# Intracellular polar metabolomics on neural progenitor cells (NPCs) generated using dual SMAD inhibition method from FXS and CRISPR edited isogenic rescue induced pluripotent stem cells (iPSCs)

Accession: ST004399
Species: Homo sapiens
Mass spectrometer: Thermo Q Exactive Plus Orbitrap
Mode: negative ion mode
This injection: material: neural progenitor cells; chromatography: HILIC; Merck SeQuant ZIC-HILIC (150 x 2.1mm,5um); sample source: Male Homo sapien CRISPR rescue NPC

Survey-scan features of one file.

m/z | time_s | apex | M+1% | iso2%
196.931 | 653 | 1.3e5 | - | -
196.923 | 654 | 7.9e5 | - | -
288.987 | 654 | 2.3e5 | - | -
176.916 | 654 | 1.3e5 | - | -
195.926 | 654 | 1.3e5 | - | -
103.002 | 654 | 8.8e4 | - | -
118.941 | 654 | 7.9e4 | - | -
124.050 | 656 | 6.7e5 | - | -
82.040 | 656 | 5.3e5 | - | -
94.003 | 656 | 2.9e5 | - | -
123.019 | 656 | 2.6e5 | - | -
114.018 | 656 | 2.2e5 | - | -
193.072 | 656 | 1.7e5 | - | -
153.066 | 656 | 9.4e4 | - | -
163.049 | 656 | 8.1e4 | - | -
133.050 | 657 | 7.5e5 | - | -
159.067 | 657 | 7.4e5 | - | -
108.019 | 657 | 6.8e5 | - | -
175.062 | 657 | 6.4e5 | - | -
150.066 | 657 | 5.6e5 | - | -
93.008 | 657 | 4.9e5 | - | -
110.035 | 657 | 4.7e5 | - | -
172.062 | 657 | 4.4e5 | - | -
189.078 | 657 | 4.3e5 | - | -
95.024 | 657 | 4.2e5 | - | -
119.024 | 657 | 4.1e5 | - | -
160.051 | 657 | 4.0e5 | - | -
187.062 | 657 | 4.0e5 | - | -
177.077 | 657 | 3.9e5 | - | -
146.035 | 657 | 3.7e5 | - | -
173.046 | 657 | 3.6e5 | - | -
198.078 | 657 | 3.6e5 | - | -
144.056 | 657 | 3.4e5 | - | -
402.995 | 657 | 3.4e5 | 16 | -
214.073 | 657 | 3.2e5 | - | -
116.024 | 657 | 3.2e5 | - | -
158.046 | 657 | 3.0e5 | - | -
190.073 | 657 | 3.0e5 | - | -
97.039 | 657 | 2.5e5 | - | -
135.055 | 657 | 2.4e5 | - | -
201.078 | 657 | 2.4e5 | - | -
210.078 | 657 | 2.3e5 | - | -
134.071 | 657 | 2.3e5 | - | -
113.034 | 657 | 2.3e5 | - | -
78.965 | 657 | 2.2e5 | - | -
108.055 | 657 | 2.1e5 | - | -
150.030 | 657 | 2.1e5 | - | -
166.061 | 657 | 2.0e5 | - | -
196.062 | 657 | 2.0e5 | - | -
119.060 | 657 | 1.9e5 | - | -
212.094 | 657 | 1.9e5 | - | -
176.057 | 657 | 1.9e5 | - | -
191.056 | 657 | 1.9e5 | - | -
190.934 | 657 | 1.7e5 | - | -
211.073 | 657 | 1.7e5 | - | -
200.094 | 657 | 1.7e5 | - | -
161.082 | 657 | 1.6e5 | - | -
183.067 | 657 | 1.6e5 | - | -
176.046 | 657 | 1.6e5 | - | -
96.055 | 657 | 1.6e5 | - | -
213.078 | 657 | 1.4e5 | - | -
229.084 | 657 | 1.4e5 | - | -
226.073 | 657 | 1.4e5 | - | -
156.056 | 657 | 1.4e5 | - | -
182.046 | 657 | 1.3e5 | - | -
169.051 | 657 | 1.2e5 | - | -
239.105 | 657 | 1.2e5 | - | -
199.073 | 657 | 1.2e5 | - | -
252.100 | 657 | 1.2e5 | - | -
227.104 | 657 | 1.1e5 | - | -
117.045 | 657 | 1.1e5 | - | -
244.084 | 657 | 1.0e5 | - | -
240.089 | 657 | 9.5e4 | - | -
100.003 | 657 | 9.3e4 | - | -
235.073 | 657 | 7.8e4 | - | -
131.044 | 657 | 7.7e4 | - | -
504.931 | 657 | 8.3e5 | - | -
602.908 | 657 | 1.0e5 | 27 | 16
522.942 | 657 | 8.8e4 | - | -
191.010 | 659 | 5.6e5 | - | -
442.017 | 659 | 1.9e5 | 18 | -
506.929 | 659 | 1.2e5 | 12 | -
136.948 | 659 | 9.9e4 | - | -
251.962 | 660 | 3.2e5 | 24 | -
74.992 | 660 | 2.0e5 | - | -
230.999 | 660 | 1.5e5 | - | -
360.024 | 660 | 1.1e5 | 11 | -
542.928 | 660 | 1.0e5 | 21 | -
80.964 | 662 | 5.4e5 | - | -
93.033 | 662 | 5.4e5 | - | -
484.966 | 662 | 2.2e5 | - | -
505.934 | 662 | 1.8e5 | - | -
212.989 | 662 | 1.5e5 | - | -
132.037 | 662 | 1.2e5 | - | -
290.968 | 662 | 1.2e5 | - | -
250.986 | 662 | 8.3e4 | - | -
94.976 | 662 | 8.1e4 | - | -
153.055 | 662 | 7.8e4 | - | -
147.029 | 663 | 4.2e5 | - | -
262.057 | 663 | 2.7e5 | 12 | -
406.993 | 663 | 1.4e5 | 21 | -
88.011 | 663 | 8.6e4 | - | -
130.997 | 664 | 1.9e5 | - | -
244.046 | 664 | 9.5e4 | - | -
295.986 | 664 | 7.8e4 | - | -
111.019 | 666 | 5.5e5 | - | -
194.027 | 666 | 1.3e5 | - | -
203.057 | 666 | 1.3e5 | - | -
190.990 | 666 | 1.2e5 | - | -
242.104 | 666 | 1.2e5 | - | -
113.012 | 666 | 1.1e5 | - | -
147.055 | 666 | 9.4e4 | - | -
296.983 | 666 | 2.3e5 | 6 | -
163.062 | 667 | 8.4e5 | - | -
82.028 | 667 | 8.1e5 | - | -
120.056 | 667 | 7.8e5 | - | -
159.067 | 667 | 7.6e5 | - | -
130.040 | 667 | 7.5e5 | - | -
105.045 | 667 | 6.5e5 | - | -
175.062 | 667 | 6.0e5 | - | -
124.050 | 667 | 5.9e5 | - | -
150.066 | 667 | 5.7e5 | - | -
147.067 | 667 | 5.6e5 | - | -
186.078 | 667 | 5.5e5 | - | -
108.019 | 667 | 5.5e5 | - | -
82.040 | 667 | 5.2e5 | - | -
95.024 | 667 | 4.9e5 | - | -
149.046 | 667 | 4.6e5 | - | -
189.078 | 667 | 4.5e5 | - | -
172.062 | 667 | 4.5e5 | - | -
110.035 | 667 | 4.5e5 | - | -
162.066 | 667 | 4.4e5 | - | -
93.008 | 667 | 4.2e5 | - | -
187.062 | 667 | 4.2e5 | - | -
119.024 | 667 | 4.1e5 | - | -
125.034 | 667 | 3.9e5 | - | -
146.035 | 667 | 3.8e5 | - | -
173.046 | 667 | 3.8e5 | - | -
144.056 | 667 | 3.7e5 | - | -
160.051 | 667 | 3.6e5 | - | -
198.078 | 667 | 3.4e5 | - | -
99.019 | 667 | 3.3e5 | - | -
158.046 | 667 | 3.2e5 | - | -
135.030 | 667 | 3.2e5 | - | -
177.077 | 667 | 3.1e5 | - | -
190.073 | 667 | 3.0e5 | - | -
173.082 | 667 | 2.9e5 | - | -
116.024 | 667 | 2.8e5 | - | -
150.030 | 667 | 2.7e5 | - | -
94.003 | 667 | 2.7e5 | - | -
184.062 | 667 | 2.7e5 | - | -
138.066 | 667 | 2.5e5 | - | -
164.046 | 667 | 2.5e5 | - | -
120.019 | 667 | 2.5e5 | - | -
188.057 | 667 | 2.4e5 | - | -
139.050 | 667 | 2.3e5 | - | -
201.078 | 667 | 2.3e5 | - | -
152.046 | 667 | 2.3e5 | - | -
108.055 | 667 | 2.1e5 | - | -
213.089 | 667 | 2.1e5 | - | -
185.082 | 667 | 2.1e5 | - | -
166.061 | 667 | 2.0e5 | - | -
225.089 | 667 | 2.0e5 | 4 | 19
312.942 | 667 | 1.9e5 | - | -
200.094 | 667 | 1.9e5 | - | -
158.035 | 667 | 1.9e5 | - | -
174.066 | 667 | 1.8e5 | - | -
114.018 | 667 | 1.8e5 | - | -
200.057 | 667 | 1.8e5 | - | -
134.071 | 667 | 1.8e5 | - | -
161.082 | 667 | 1.7e5 | - | -
132.019 | 667 | 1.7e5 | - | -
162.077 | 667 | 1.7e5 | - | -
164.082 | 667 | 1.6e5 | - | -
176.046 | 667 | 1.6e5 | - | -
96.055 | 667 | 1.5e5 | - | -
212.094 | 667 | 1.5e5 | - | -
199.062 | 667 | 1.4e5 | - | -
205.072 | 667 | 1.4e5 | - | -
203.093 | 667 | 1.4e5 | - | -
155.035 | 667 | 1.3e5 | - | -
230.104 | 667 | 1.3e5 | - | -
109.003 | 667 | 1.3e5 | - | -
243.100 | 667 | 1.2e5 | - | -
182.046 | 667 | 1.2e5 | - | -
199.073 | 667 | 1.1e5 | - | -
217.073 | 667 | 1.1e5 | - | -
96.044 | 667 | 1.1e5 | - | -
191.093 | 667 | 1.0e5 | - | -
185.046 | 667 | 1.0e5 | - | -
154.061 | 667 | 9.6e4 | - | -
117.045 | 667 | 9.6e4 | - | -
409.110 | 667 | 9.3e4 | 15 | -
360.971 | 667 | 9.1e4 | - | -
224.094 | 667 | 8.4e4 | - | -
213.078 | 667 | 8.3e4 | - | -
153.030 | 667 | 8.2e4 | - | -
215.093 | 667 | 7.7e4 | - | -
96.965 | 667 | 7.6e4 | - | -
126.018 | 667 | 7.5e4 | - | -
74.023 | 669 | 4.7e5 | - | -
168.990 | 669 | 1.2e5 | - | -
92.974 | 669 | 9.5e4 | - | -
187.073 | 669 | 8.9e4 | - | -
181.050 | 669 | 7.5e4 | - | -
175.024 | 670 | 3.7e5 | - | -
339.992 | 670 | 2.6e5 | - | -
205.035 | 670 | 2.3e5 | - | -
157.013 | 670 | 2.1e5 | - | -
191.004 | 670 | 2.1e5 | - | -
191.037 | 670 | 1.8e5 | - | -
330.953 | 670 | 1.3e5 | - | -
340.993 | 670 | 1.3e5 | - | -
604.071 | 672 | 4.9e5 | 20 | -
71.012 | 672 | 2.6e5 | - | -
228.089 | 672 | 1.9e5 | 24 | -
211.073 | 672 | 1.7e5 | - | -
293.997 | 672 | 1.4e5 | - | -
232.084 | 672 | 1.0e5 | - | -
253.084 | 672 | 1.0e5 | - | -
263.041 | 672 | 9.0e4 | - | -
257.116 | 672 | 8.4e4 | - | -
191.041 | 672 | 8.3e4 | - | -
246.099 | 672 | 7.7e4 | - | -
90.008 | 673 | 6.9e5 | - | -
146.071 | 673 | 3.3e5 | - | -
133.040 | 673 | 3.1e5 | - | -
210.078 | 673 | 2.5e5 | - | -
89.013 | 673 | 1.9e5 | - | -
183.067 | 673 | 1.9e5 | - | -
156.056 | 673 | 1.6e5 | - | -
155.035 | 673 | 1.5e5 | - | -
119.060 | 673 | 1.4e5 | - | -
169.051 | 673 | 1.2e5 | - | -
398.956 | 673 | 1.1e5 | 10 | -
170.046 | 673 | 1.1e5 | - | -
149.035 | 673 | 1.1e5 | - | -
402.011 | 673 | 9.0e4 | - | -
115.029 | 673 | 8.2e4 | - | -
155.045 | 673 | 7.6e4 | - | -
158.925 | 674 | 1.1e5 | - | -
503.947 | 674 | 1.1e5 | - | -
109.028 | 674 | 1.0e5 | - | -
138.030 | 674 | 9.2e4 | - | -
94.976 | 676 | 1.0e5 | - | -
251.470 | 676 | 1.5e5 | 24 | -
96.976 | 677 | 3.9e5 | - | -
351.033 | 677 | 2.1e5 | 19 | -
74.992 | 677 | 1.7e5 | - | -
190.993 | 677 | 1.3e5 | - | -
368.999 | 677 | 9.1e4 | - | -
96.965 | 677 | 7.8e4 | - | -
163.049 | 677 | 7.7e4 | - | -
191.056 | 679 | 1.3e5 | - | -
76.003 | 679 | 9.4e4 | - | -
113.012 | 679 | 7.5e4 | - | -
129.031 | 680 | 3.9e5 | - | -
402.057 | 680 | 2.4e5 | 9 | -
444.012 | 680 | 1.1e5 | 16 | -
134.041 | 680 | 8.3e4 | - | -
145.061 | 682 | 6.5e5 | - | -
191.010 | 682 | 5.6e5 | - | -
114.055 | 682 | 4.5e5 | - | -
286.068 | 682 | 3.4e5 | 13 | -
132.029 | 682 | 3.1e5 | - | -
118.050 | 682 | 2.5e5 | - | -
402.045 | 682 | 1.7e5 | 20 | -
190.998 | 682 | 1.1e5 | - | -
103.002 | 682 | 1.0e5 | - | -
154.965 | 682 | 1.0e5 | - | -
364.082 | 682 | 2.1e5 | - | -
132.037 | 683 | 1.1e5 | - | -
91.039 | 683 | 8.8e4 | - | -
150.041 | 683 | 8.5e4 | - | -
213.089 | 685 | 1.5e5 | - | -
133.059 | 685 | 1.1e5 | - | -
174.066 | 685 | 1.1e5 | - | -
191.001 | 685 | 9.6e4 | - | -
131.044 | 685 | 8.9e4 | - | -
146.054 | 685 | 8.4e4 | - | -
132.019 | 685 | 8.0e4 | - | -
176.046 | 685 | 7.8e4 | - | -
294.994 | 686 | 5.3e5 | - | -
154.998 | 686 | 5.0e5 | - | -
191.103 | 686 | 1.6e5 | - | -
292.924 | 686 | 8.1e4 | - | -
191.011 | 689 | 5.7e5 | - | -
372.971 | 689 | 3.9e5 | - | -
190.934 | 689 | 1.4e5 | - | -
161.008 | 690 | 1.2e5 | - | -
371.975 | 690 | 9.8e4 | - | -
245.030 | 690 | 8.8e4 | - | -
152.001 | 692 | 2.9e5 | - | -
191.104 | 692 | 1.2e5 | - | -
135.970 | 692 | 1.1e5 | - | -
90.985 | 692 | 8.1e4 | - | -
216.928 | 693 | 1.6e5 | - | -
191.002 | 693 | 9.4e4 | - | -
334.880 | 693 | 3.7e5 | - | -
133.051 | 695 | 4.7e5 | 12 | -
450.949 | 695 | 8.2e4 | 22 | -
190.989 | 695 | 7.8e4 | - | -
138.030 | 696 | 1.0e5 | - | -
211.073 | 696 | 7.7e4 | - | -
482.039 | 696 | 7.5e4 | 16 | -
356.862 | 696 | 7.4e4 | - | -
394.846 | 698 | 2.0e5 | - | -
130.035 | 698 | 8.1e4 | - | -
418.111 | 698 | 8.0e4 | 16 | -
304.061 | 698 | 7.4e4 | - | -
464.098 | 698 | 2.5e5 | 19 | -
176.057 | 699 | 8.3e4 | - | -
156.056 | 700 | 1.0e5 | - | -
158.071 | 700 | 8.4e4 | - | -
185.046 | 700 | 7.6e4 | - | -
80.964 | 702 | 5.8e5 | - | -
404.095 | 702 | 4.3e5 | 15 | -
191.004 | 702 | 9.0e4 | - | -
134.041 | 702 | 8.6e4 | - | -
314.905 | 702 | 7.8e4 | - | -
94.992 | 703 | 4.1e5 | - | -
237.091 | 703 | 1.1e5 | - | -
302.052 | 703 | 8.0e4 | 11 | -
336.040 | 705 | 1.9e5 | 14 | -
191.033 | 706 | 9.5e4 | - | -
116.982 | 708 | 1.1e5 | - | -
133.051 | 709 | 3.5e5 | 17 | -
191.028 | 709 | 2.8e5 | - | -
578.980 | 709 | 9.5e4 | - | -
578.990 | 709 | 8.0e4 | - | -
126.055 | 711 | 3.3e5 | - | -
94.003 | 711 | 1.3e5 | - | -
237.007 | 711 | 1.1e5 | - | -
146.054 | 711 | 1.0e5 | - | -
132.019 | 711 | 9.1e4 | - | -
76.003 | 711 | 8.8e4 | - | -
110.043 | 711 | 8.3e4 | - | -
98.035 | 711 | 8.3e4 | - | -
140.045 | 711 | 8.0e4 | - | -
203.093 | 711 | 8.0e4 | - | -
109.003 | 711 | 7.5e4 | - | -
275.008 | 711 | 1.6e5 | - | -
414.888 | 711 | 9.7e4 | - | -
657.006 | 711 | 9.1e4 | 20 | -
165.066 | 712 | 8.1e4 | - | -
387.957 | 712 | 7.8e4 | - | -
412.886 | 712 | 7.4e4 | - | -
170.045 | 713 | 1.4e5 | - | -
82.065 | 713 | 1.0e5 | - | -
160.043 | 713 | 8.1e4 | - | -
211.073 | 713 | 8.1e4 | - | -
131.044 | 713 | 7.5e4 | - | -
579.065 | 714 | 7.8e4 | - | -
191.012 | 715 | 4.3e5 | - | -
145.013 | 716 | 7.8e5 | - | -
233.030 | 716 | 7.5e5 | 9 | -
230.013 | 716 | 6.4e5 | - | -
543.953 | 716 | 2.4e5 | - | -
191.028 | 718 | 2.7e5 | - | -
669.152 | 718 | 1.2e5 | 26 | 10
171.029 | 719 | 1.7e5 | - | -
522.987 | 719 | 1.4e5 | 27 | -
156.056 | 719 | 7.6e4 | - | -
460.044 | 720 | 1.5e5 | 15 | -
191.045 | 721 | 9.8e4 | - | -
191.056 | 721 | 9.3e4 | - | -
89.013 | 721 | 8.4e4 | - | -
147.055 | 721 | 7.9e4 | - | -
140.045 | 721 | 7.8e4 | - | -
124.006 | 721 | 7.7e4 | - | -
94.976 | 722 | 9.4e4 | - | -
332.890 | 722 | 8.5e4 | - | -
190.991 | 722 | 7.8e4 | - | -
166.017 | 722 | 7.7e4 | - | -
191.103 | 724 | 8.2e4 | - | -
231.015 | 724 | 1.1e5 | - | -
80.964 | 725 | 5.5e5 | - | -
265.148 | 725 | 1.3e5 | - | -
110.975 | 725 | 9.5e4 | - | -
374.847 | 727 | 6.3e5 | - | -
191.028 | 727 | 2.6e5 | - | -
392.857 | 727 | 2.1e5 | - | -
191.033 | 727 | 9.1e4 | - | -
163.049 | 727 | 7.5e4 | - | -
165.040 | 728 | 1.2e5 | - | -
316.877 | 728 | 1.2e5 | - | -
173.957 | 728 | 1.0e5 | - | -
94.992 | 729 | 4.8e5 | - | -
296.870 | 729 | 4.6e5 | - | -
191.012 | 729 | 2.7e5 | - | -
236.910 | 729 | 2.0e5 | - | -
295.880 | 729 | 9.1e4 | - | -
132.029 | 729 | 7.4e4 | - | -
375.846 | 730 | 9.8e4 | - | -
502.930 | 730 | 8.4e4 | - | -
323.146 | 731 | 3.9e5 | 14 | -
133.051 | 731 | 3.7e5 | - | -
235.913 | 731 | 3.5e5 | - | -
408.879 | 731 | 2.7e5 | - | -
315.879 | 731 | 1.8e5 | - | -
